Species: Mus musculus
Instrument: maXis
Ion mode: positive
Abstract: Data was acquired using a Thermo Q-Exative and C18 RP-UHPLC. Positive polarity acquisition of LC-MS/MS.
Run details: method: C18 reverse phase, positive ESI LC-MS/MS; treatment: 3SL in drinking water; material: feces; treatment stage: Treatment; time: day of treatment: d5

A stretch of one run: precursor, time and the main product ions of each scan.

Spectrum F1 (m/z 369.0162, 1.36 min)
mz,Abundance
162.055,100.0
110.071,34.9
247.931,25.0
163.056,24.6
313.941,22.7
164.070,22.3
188.073,21.8
136.073,20.0
157.074,19.8
204.060,19.7
156.079,19.1
297.985,19.1
147.048,18.3
208.067,17.6
93.048,16.8
100.974,16.6
130.068,16.6
157.009,16.4
288.015,16.2
127.996,15.8
86.060,15.5
334.352,15.3
337.855,15.3
288.983,14.9
199.058,14.7
276.979,14.5
204.107,14.3
220.034,14.3

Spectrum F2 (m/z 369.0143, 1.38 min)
mz,Abundance
162.055,100.0
247.931,35.7
110.070,32.5
285.947,28.5
144.043,24.1
297.992,23.6
103.052,22.1
271.927,21.7
204.062,21.5
245.080,19.8
111.075,19.6
100.049,19.0
123.085,18.6
245.935,18.2
83.062,18.1
77.043,17.7
104.055,16.2
202.981,16.2
204.979,16.0
264.047,16.0
313.942,15.6
332.099,15.6
154.047,15.2
213.038,15.2
308.905,15.2
270.171,15.0
316.939,15.0
120.080,14.8
298.977,14.8
251.921,14.6
149.069,14.5
277.004,14.5
141.992,14.3
199.108,14.3
250.070,14.3

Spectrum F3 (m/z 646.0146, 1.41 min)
mz,Abundance
644.009,100.0
420.487,11.5
622.058,9.7
344.745,8.8
372.021,8.7
351.119,8.6
602.027,8.6
322.147,8.5
644.143,8.5
450.413,8.0
646.015,8.0
265.108,7.9
378.003,7.9
418.008,7.8
590.080,7.8
401.163,7.7
591.181,7.7
601.341,7.7
551.640,7.6
227.020,7.4
421.739,7.4
283.176,7.2
460.058,7.2
199.069,7.1
219.131,7.1
416.217,7.1
298.055,7.0
370.125,7.0
162.056,6.9
219.078,6.9
246.145,6.9
337.121,6.9
440.924,6.8
446.850,6.8
472.075,6.8
160.101,6.6

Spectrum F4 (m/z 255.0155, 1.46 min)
mz,Abundance
234.950,100.0
216.939,56.8
107.048,51.7
225.092,46.9
235.950,42.8
198.932,29.7
162.052,28.0
252.958,26.2
217.943,22.2
108.049,21.8
215.031,18.9
147.010,18.7
183.911,18.7
236.952,17.9
95.051,16.7
232.929,16.1
104.956,15.6
200.926,15.4
149.023,14.8
77.041,14.3
98.976,14.3
101.018,14.3
181.094,13.9
208.921,13.5
194.116,13.2
84.959,13.0
164.105,13.0
113.070,12.8
144.041,12.5
216.984,12.5
220.995,12.5
203.999,12.3
221.037,12.3
241.974,12.3
245.038,12.1
118.062,11.9

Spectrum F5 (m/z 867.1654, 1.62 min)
mz,Abundance
453.060,100.0
471.070,22.8
454.062,19.4
282.027,7.0
472.074,6.0
264.017,4.6
455.063,4.1

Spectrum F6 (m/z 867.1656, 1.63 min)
mz,Abundance
453.060,100.0
471.070,24.2
454.062,24.2
282.028,6.9
472.072,5.5
264.017,4.1

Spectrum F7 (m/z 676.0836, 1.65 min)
mz,Abundance
469.031,100.0
470.036,25.7
423.026,25.3
399.060,19.7
397.047,19.0
425.042,13.7
424.027,12.1
451.021,9.5
379.036,8.3
381.050,7.9
467.038,7.7
441.038,6.9
396.038,6.2
395.032,5.0
426.044,4.9
398.049,4.7
443.052,4.6
411.027,4.5
380.038,4.3
208.059,4.3
400.064,4.2

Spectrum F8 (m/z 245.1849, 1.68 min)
mz,Abundance
162.054,100.0
144.044,24.2
202.016,19.7
238.037,17.7
220.027,15.0
134.059,14.0
116.049,12.9
206.012,12.8
218.012,12.3
236.019,10.9
224.020,10.3
210.042,10.3
192.032,10.1
184.006,9.9
200.000,8.0
174.022,7.6
163.057,7.1
190.015,6.0
172.007,4.8
86.096,4.4

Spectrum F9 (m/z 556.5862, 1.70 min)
mz,Abundance
162.055,100.0
273.020,75.3
208.059,48.7
264.014,37.2
282.028,35.5
190.050,35.2
147.082,23.3
163.057,23.0
509.015,21.4
328.021,20.0
255.018,19.3
246.004,17.0
349.008,16.5
188.070,16.4
352.064,14.1
358.989,13.9
491.008,13.6
136.079,13.4
213.119,13.1
256.115,13.1
250.021,12.9
433.053,12.9
481.027,12.5
486.986,12.5
277.901,12.4
453.057,12.4
269.123,12.2
293.726,12.1
305.021,12.1
350.167,11.9
241.007,11.6
463.011,11.5
130.086,11.2
221.027,11.2
254.040,11.1
469.176,10.8

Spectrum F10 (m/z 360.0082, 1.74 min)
mz,Abundance
200.127,100.0
162.055,65.3
196.141,50.1
264.016,45.1
282.026,34.2
254.033,34.0
200.003,28.1
163.058,27.2
102.053,24.7
201.129,23.6
186.117,20.9
190.046,19.7
237.974,19.0
87.109,18.4
86.094,17.9
246.009,17.9
144.056,17.7
175.118,17.7
244.128,17.5
261.022,17.5
122.070,17.0
111.043,16.6
168.138,16.3
204.036,16.3
241.013,16.3
241.067,16.3
283.030,16.3
156.103,16.1
198.124,16.1
227.078,16.1
265.052,15.9
158.075,15.6
307.166,15.6
166.089,15.4
243.061,15.4
197.131,15.2

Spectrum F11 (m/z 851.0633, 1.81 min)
mz,Abundance
230.042,100.0
231.044,16.7
644.006,14.1
645.002,8.7
248.048,6.2
228.057,6.0
215.086,5.5
602.012,5.5
243.132,5.2
457.076,4.5
525.766,4.4
537.113,4.4
417.162,4.2

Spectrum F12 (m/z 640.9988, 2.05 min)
mz,Abundance
602.021,100.0
518.003,19.8
602.084,18.7
84.042,18.0
507.969,18.0
582.019,17.8
370.087,17.5
602.634,17.3
625.295,17.3
437.158,17.1
346.163,16.6
401.119,16.6
450.164,16.6
313.098,16.4
129.145,16.2
186.047,15.9
265.075,15.9
423.046,15.9
562.997,15.9
238.121,15.7
277.196,15.7
370.948,15.7
382.185,15.7
540.021,15.7
587.735,15.5
603.021,15.5
510.813,15.0
171.862,14.8
181.126,14.8
306.005,14.8
442.541,14.8
622.040,14.8
245.164,14.6
427.034,14.6
261.070,14.4
323.089,14.4

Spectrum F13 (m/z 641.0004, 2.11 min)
mz,Abundance
602.018,100.0
603.026,63.3
540.011,31.8
229.154,30.5
546.790,28.6
582.016,27.0
640.991,25.3
112.091,25.0
455.987,25.0
351.953,24.0
464.854,23.7
225.970,23.4
303.047,23.4
418.377,23.4
139.061,23.0
396.122,22.4
517.995,22.4
184.103,22.1
588.834,22.1
258.152,21.8
138.055,21.4
242.039,21.4
298.217,21.4
546.958,21.1
331.965,20.1
522.471,20.1
566.380,20.1
430.050,19.8
470.145,19.8
338.132,19.5
458.669,19.5
498.767,19.5
459.981,19.2
479.981,19.2
588.270,19.2
612.999,19.2

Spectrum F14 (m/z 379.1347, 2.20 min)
mz,Abundance
216.088,100.0
286.095,65.7
218.100,28.7
240.087,21.6
258.096,20.5
217.091,20.1
230.100,20.1
110.071,18.4
246.101,18.4
242.102,17.4
244.084,17.4
178.136,17.3
204.084,17.1
283.099,16.6
182.116,14.3
229.096,13.5
202.067,13.3
234.119,13.1
241.089,12.2
126.046,11.6
227.082,11.4
332.214,11.3
226.158,11.0
321.180,11.0
128.071,10.9
287.092,10.9
338.893,10.9
132.865,10.7
158.117,10.6
295.196,10.6
200.129,10.5
191.127,10.3
86.058,10.2
138.067,10.2
184.039,10.1
184.092,10.1

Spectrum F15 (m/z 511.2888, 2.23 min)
mz,Abundance
511.289,100.0
112.114,56.5
439.218,46.0
129.140,36.3
494.264,33.7
155.116,28.1
437.209,26.7
366.126,25.5
372.101,20.9
204.112,19.7
280.139,18.9
299.130,17.2
400.100,16.8
351.983,16.6
509.222,16.6
271.064,16.4
438.213,16.4
383.149,16.0
110.069,15.4
395.157,15.4
337.150,15.2
203.220,14.8
414.325,14.8
113.117,14.6
178.062,14.6
229.058,14.0
329.091,13.8
200.133,13.6
403.200,13.6
495.274,13.6
213.128,13.5
216.891,13.5
485.323,13.5
130.131,13.3
204.144,13.3
215.137,13.3

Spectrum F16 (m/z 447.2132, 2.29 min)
mz,Abundance
177.054,100.0
145.030,17.1
175.033,14.1
178.059,13.6
169.094,10.8
176.042,9.1
146.030,8.9
311.086,8.9
162.054,8.4
359.118,8.2
137.075,8.1
194.060,7.7
315.145,7.7
337.212,7.6
110.069,7.5
200.126,7.2
261.173,7.2
181.058,7.0
191.044,7.0
246.997,6.9
428.853,6.8
117.032,6.7
166.084,6.7
280.000,6.7
125.037,6.5
150.054,6.5
179.026,6.4
213.093,6.4
183.141,6.3
155.121,6.2
312.093,6.2
179.091,6.2
180.100,6.1
237.079,6.0
113.964,5.9
130.046,5.9

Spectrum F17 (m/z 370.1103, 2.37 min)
mz,Abundance
370.115,100.0
247.932,80.3
355.957,59.2
243.931,52.9
117.079,48.9
231.094,47.5
147.113,46.6
230.930,45.8
368.175,45.3
107.055,44.4
229.922,44.4
332.936,40.4
242.039,39.5
326.134,38.6
227.985,37.7
171.113,37.2
234.062,37.2
243.979,36.3
272.132,36.3
329.203,35.4
100.971,35.0
156.039,35.0
345.708,34.5

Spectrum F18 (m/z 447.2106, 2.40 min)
mz,Abundance
177.054,100.0
145.027,36.0
311.087,18.1
117.032,11.8
175.036,11.7
186.112,10.8
250.163,10.1
323.090,9.9
404.088,9.4
293.075,7.7
149.058,7.6
87.055,7.1
305.084,7.0
178.059,6.8
151.045,6.7
176.041,6.7
330.124,6.6
110.071,6.6
201.119,6.6
137.059,6.5
199.091,6.5
150.099,6.4
216.095,6.3
207.112,6.2
119.051,6.0
295.094,5.9
365.094,5.9
165.056,5.7
192.065,5.7
327.085,5.6
148.054,5.5
363.110,5.5
249.163,5.4
128.115,5.3
147.046,5.3
319.131,5.3

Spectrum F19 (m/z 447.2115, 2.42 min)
mz,Abundance
177.054,100.0
145.028,42.8
178.055,17.0
175.036,13.7
129.103,11.7
266.033,8.8
311.086,7.0
280.136,6.9
130.043,6.6
130.086,6.3
137.057,6.3
168.101,6.2
214.081,6.0
248.128,6.0
422.096,5.9
148.050,5.6
216.096,5.6
114.089,5.5
172.068,5.5
251.064,5.4
386.068,5.4
149.061,5.3
200.077,5.2
202.016,5.1
242.129,5.1
297.123,5.1
164.917,4.9
235.124,4.9
151.040,4.8
220.027,4.8
269.078,4.8
157.104,4.7
183.114,4.6
201.012,4.6
320.116,4.6
160.922,4.5

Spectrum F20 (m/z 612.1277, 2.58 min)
mz,Abundance
421.069,100.0
266.032,70.6
248.022,70.4
230.011,43.8
439.078,27.9
422.072,23.1
440.083,8.5
267.036,8.0
249.026,7.3
284.044,6.8
423.073,6.4
174.054,5.4
257.027,5.1
231.014,4.5

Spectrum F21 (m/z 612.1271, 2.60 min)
mz,Abundance
421.070,100.0
266.031,77.5
248.022,66.9
230.012,44.2
422.071,31.6
439.079,21.7
440.085,11.5
231.012,11.3
249.024,10.5
284.040,7.7
267.035,7.5
257.025,7.3
167.088,5.8
146.060,5.4
250.029,5.0
217.061,4.9
174.056,4.8
136.073,4.7
335.056,4.7
376.212,4.7
270.024,4.7
203.103,4.5
423.075,4.4
227.113,4.3
255.143,4.2
383.172,4.2
87.057,4.1

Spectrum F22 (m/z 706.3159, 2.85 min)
mz,Abundance
300.131,100.0
706.310,92.7
428.189,82.1
272.142,36.3
229.119,30.6
223.110,29.2
136.074,28.2
279.134,28.2
283.132,27.6
227.096,27.2
175.086,26.8
644.002,25.4
120.078,25.1
315.157,24.1
591.253,24.1
200.110,23.7
438.165,22.1
563.253,21.3
331.142,20.7
408.201,20.7
168.063,20.5
301.145,20.5
282.127,20.1
479.169,19.5
244.104,19.1
200.134,18.9
497.183,18.9
229.091,18.5
435.149,18.5
350.203,17.8
186.107,17.7
317.155,17.7
195.067,17.4
287.012,17.4
369.166,17.4
494.215,17.4

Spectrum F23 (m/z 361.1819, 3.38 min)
mz,Abundance
289.162,100.0
361.181,65.9
290.163,18.9
196.061,11.1
120.081,10.0
137.060,8.8
110.072,7.8
167.066,6.7
258.111,6.1
179.077,6.0
153.103,5.7
149.057,5.5
257.122,5.2
155.111,4.9
253.123,4.9
129.102,4.8
84.085,4.8
166.087,4.8
171.115,4.8
130.064,4.7
200.039,4.5
106.064,4.4
139.119,4.4
177.061,4.4
235.121,4.4
255.149,4.4
109.990,4.3
194.066,4.3
230.115,4.3
119.044,4.3
237.079,4.3
98.098,4.2
188.069,4.2
253.088,4.2
162.067,4.2
359.212,4.2

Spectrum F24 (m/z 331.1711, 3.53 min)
mz,Abundance
259.151,100.0
331.171,55.9
260.156,17.5
273.161,4.8
261.157,4.2
211.029,4.0

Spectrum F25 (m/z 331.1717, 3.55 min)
mz,Abundance
259.150,100.0
331.172,62.8
260.156,11.3
145.099,8.0
245.073,7.4
160.033,6.0
159.114,5.8
147.115,5.6
265.087,5.4
188.063,5.4
287.197,5.2
193.123,5.2
196.076,5.0
269.194,5.0
273.173,5.0
229.101,4.9
217.050,4.8
225.090,4.7
144.079,4.6
227.059,4.6
233.074,4.6
133.102,4.6
132.084,4.5
227.177,4.3
165.096,4.2
175.112,4.2
285.109,4.2
228.060,4.1
266.068,4.1
138.101,4.1
269.132,4.0

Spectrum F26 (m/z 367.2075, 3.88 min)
mz,Abundance
367.206,100.0
365.191,25.9
207.035,18.7
181.052,18.3
132.086,18.0
175.074,18.0
350.228,17.9
131.086,17.3
354.116,16.4
177.139,16.2
133.099,16.0
149.096,15.8
349.198,15.7
211.107,13.9
201.132,13.3
312.163,13.2
160.960,12.9
210.037,12.6
229.161,12.2
197.132,11.6
216.023,11.4
320.134,11.4
136.064,11.1
199.052,11.1
365.148,11.1
137.108,11.0
124.083,10.8
203.077,10.8
213.126,10.8
225.041,10.8
129.101,10.7
217.064,10.7
332.220,10.7
93.074,10.5
181.097,10.5
207.093,10.5

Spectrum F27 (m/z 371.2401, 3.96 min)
mz,Abundance
369.220,100.0
119.087,28.7
371.241,28.7
247.935,28.1
331.951,25.4
95.087,23.8
159.121,23.8
259.031,22.7
170.060,22.3
308.067,21.2
235.139,20.2
269.072,20.2
323.087,19.7
212.151,19.5
187.109,19.4
279.064,19.4
145.096,18.9
229.134,18.9
123.042,18.6
313.939,18.4
327.974,17.6
246.915,17.4
181.099,17.2
351.214,17.2
324.088,17.1
319.068,16.7
143.087,16.3
237.156,16.3
288.921,15.9
136.181,15.8
267.151,15.6
275.128,15.1
269.935,14.6

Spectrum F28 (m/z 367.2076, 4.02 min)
mz,Abundance
367.208,100.0
163.080,30.8
110.069,24.4
145.105,21.1
169.102,18.7
120.080,18.5
213.131,18.5
121.104,18.1
365.194,17.6
139.112,16.9
187.074,15.8
156.078,15.5
273.104,15.2
105.067,14.8
346.023,14.5
297.133,14.4
250.138,13.9
129.125,13.7
175.109,13.7
123.091,13.5
132.014,13.4
304.199,13.4
259.147,13.2
195.111,13.1
108.090,12.9
109.106,12.7
155.080,12.7
295.203,12.7
336.016,12.7
214.136,12.6
58.004,12.4
354.142,12.4
112.112,12.3
147.116,12.3
259.092,12.3
277.113,12.3

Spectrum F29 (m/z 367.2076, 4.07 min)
mz,Abundance
367.208,100.0
349.197,23.1
351.094,23.1
255.082,20.4
120.082,20.0
275.120,18.7
264.080,18.6
134.093,18.1
121.102,17.8
138.056,17.7
365.252,17.2
133.104,16.9
135.080,16.4
142.078,16.4
237.083,16.4
130.063,16.3
305.174,16.3
255.168,15.9
159.113,15.6
266.167,15.3
131.086,14.4
105.075,14.2
148.065,14.2
351.220,14.2
151.075,13.9
126.096,13.5
127.109,13.3
154.015,13.3
289.147,13.3
161.069,13.0
149.074,12.9
172.079,12.9
347.196,12.7
95.049,12.1
141.070,12.1
267.116,12.1

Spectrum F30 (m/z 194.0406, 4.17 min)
mz,Abundance
164.028,100.0
179.002,76.2
160.988,51.1
173.038,45.9
150.033,39.6
105.032,31.2
182.040,31.0
154.076,24.3
184.982,21.9
103.052,20.4
131.047,20.4
128.056,20.1
178.082,20.1
92.059,19.9
105.002,18.9
153.038,18.9
172.995,18.9
86.977,18.2
157.037,18.2
175.000,17.9
115.052,17.7
136.018,17.4
95.060,17.2
137.026,17.2
180.095,17.2
138.038,17.0
146.017,17.0
167.082,16.7
91.053,16.5
151.056,16.5
160.030,16.5
148.042,16.2
177.164,16.2
189.028,16.2
189.075,16.0

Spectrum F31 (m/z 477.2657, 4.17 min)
mz,Abundance
477.266,100.0
405.245,92.4
406.248,16.9
351.181,15.4
369.191,7.0
333.173,5.5
407.251,4.6
137.060,4.4
228.047,4.3
419.260,4.2
352.184,4.0
387.072,4.0
247.081,3.8
369.060,3.7

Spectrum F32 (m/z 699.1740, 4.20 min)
mz,Abundance
369.062,100.0
387.073,47.6
129.100,25.7
370.065,24.7
215.139,22.7
697.303,17.8
151.072,17.7
308.092,17.3
261.116,17.1
263.137,16.7
353.131,16.3
233.162,15.4
285.147,15.4
323.161,15.2
331.118,14.9
177.057,14.8
417.146,14.6
116.071,14.3
369.170,14.3
439.194,14.3
423.198,14.0
431.652,13.4
696.356,13.2
327.133,13.1
446.674,12.9
433.148,12.8
487.190,12.8
186.123,12.6
353.109,12.5
593.790,12.3
310.161,12.2
653.255,12.2
452.182,12.0
389.130,11.9
406.090,11.9
165.015,11.7

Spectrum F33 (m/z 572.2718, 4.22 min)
mz,Abundance
572.269,100.0
137.058,9.8
136.076,9.4
149.062,7.9
167.074,7.5
157.096,6.9
327.136,6.6
225.130,6.4
243.097,6.3
120.082,6.1
283.162,6.1
116.072,6.0
239.150,6.0
570.300,6.0
180.066,5.6
333.173,5.6
140.068,5.4
439.185,5.4
570.365,5.3
234.132,5.2
570.401,5.1
358.134,5.1
139.108,5.0
489.730,5.0
129.064,4.9
192.062,4.9
244.996,4.9
227.175,4.9
293.145,4.9
213.130,4.7
229.116,4.7
293.219,4.7
243.138,4.7
428.679,4.7
137.866,4.6
175.075,4.6

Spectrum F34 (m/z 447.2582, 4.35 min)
mz,Abundance
375.234,100.0
447.258,68.4
376.238,24.5
377.238,5.9
134.026,5.2

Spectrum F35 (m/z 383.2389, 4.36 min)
mz,Abundance
383.238,100.0
381.226,41.1
127.071,19.7
233.105,18.4
186.136,18.2
209.108,17.4
135.115,16.5
185.127,15.2
257.159,15.2
253.086,14.9
285.176,14.7
171.037,14.4
302.009,13.6
212.128,13.1
281.042,13.1
364.246,13.1
299.000,12.6
214.046,12.5
295.193,12.5
173.132,12.3
294.115,12.3
140.071,12.1
178.052,12.1
318.698,12.1
148.078,12.0
257.125,11.8
97.040,11.7
213.160,11.7
331.224,11.7
179.061,11.5
184.116,11.5
271.202,11.5
311.009,11.5
205.117,11.3
165.048,11.2
170.025,11.2

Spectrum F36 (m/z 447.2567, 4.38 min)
mz,Abundance
375.233,100.0
447.256,75.0
376.238,23.5
445.258,6.0

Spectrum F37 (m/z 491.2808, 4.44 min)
mz,Abundance
491.282,100.0
419.261,90.0
420.263,25.5
351.182,8.0

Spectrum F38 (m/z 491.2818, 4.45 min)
mz,Abundance
491.281,100.0
419.261,82.7
420.264,14.5
351.181,8.0
367.126,3.5

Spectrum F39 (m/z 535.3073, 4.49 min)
mz,Abundance
535.308,100.0
463.287,60.5
464.289,15.3
533.372,7.9
405.243,3.6
447.237,3.6
479.343,3.5
465.285,3.3
183.115,2.8
121.101,2.6
267.170,2.5
206.114,2.5
256.131,2.5
144.080,2.5

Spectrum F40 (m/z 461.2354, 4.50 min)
mz,Abundance
389.213,100.0
461.237,96.0
459.275,35.9
390.218,19.9
155.096,16.8
216.048,16.7
211.108,15.3
269.190,15.0
161.131,14.8
145.103,14.0
156.098,14.0
137.061,13.8
249.073,13.7
197.134,13.4
108.089,13.2
159.077,13.2
189.130,13.0
124.074,12.8
304.130,12.8
446.300,12.8
198.181,12.7
328.097,12.4
309.146,12.2
332.224,12.0
353.199,11.8
268.133,11.7
279.162,11.7
249.160,11.4
459.176,11.3
233.086,11.2
275.094,11.2
351.182,11.2
207.097,10.9
445.294,10.9
103.056,10.8
404.230,10.8
